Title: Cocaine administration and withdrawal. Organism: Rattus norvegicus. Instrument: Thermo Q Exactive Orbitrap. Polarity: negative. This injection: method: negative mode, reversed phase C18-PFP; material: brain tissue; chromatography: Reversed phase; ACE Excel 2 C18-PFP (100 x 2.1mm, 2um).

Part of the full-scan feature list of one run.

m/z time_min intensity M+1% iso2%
887.7 6.17 9.6e3 - -
631.3 6.17 9.5e3 - -
399.1 6.17 7.8e3 - -
958.2 6.17 7.8e3 - -
764.5 6.17 6.6e3 - -
378.9 6.18 1.9e4 - -
906.2 6.18 1.8e4 - -
710.7 6.18 1.7e4 66 -
422.7 6.18 1.7e4 43 -
905.1 6.18 1.5e4 - -
583.5 6.18 9.2e3 - -
954.0 6.18 8.1e3 58 -
896.9 6.18 8.1e3 - -
278.3 6.18 7.3e3 - -
393.2 6.19 2.8e4 - -
893.5 6.19 1.6e4 - -
914.5 6.19 1.4e4 - -
752.6 6.19 1.2e4 - -
986.0 6.19 9.3e3 - -
302.3 6.19 5.6e3 - -
716.6 6.20 3.9e4 - -
885.5 6.20 2.1e4 - -
682.6 6.20 1.9e4 - -
800.1 6.20 1.7e4 76 -
916.3 6.20 1.7e4 - -
649.5 6.20 1.7e4 - -
662.3 6.20 1.7e4 - -
929.6 6.20 1.6e4 - -
803.2 6.20 1.6e4 - -
980.0 6.20 1.4e4 69 -
972.8 6.20 1.1e4 - -
810.4 6.20 9.2e3 - -
709.2 6.20 8.8e3 - -
838.7 6.20 8.6e3 - -
995.9 6.20 7.7e3 - -
850.2 6.20 7.5e3 59 -
912.0 6.20 5.8e3 - -
907.8 6.20 2.4e4 - -
880.4 6.20 2.0e4 60 -
883.4 6.20 1.8e4 - -
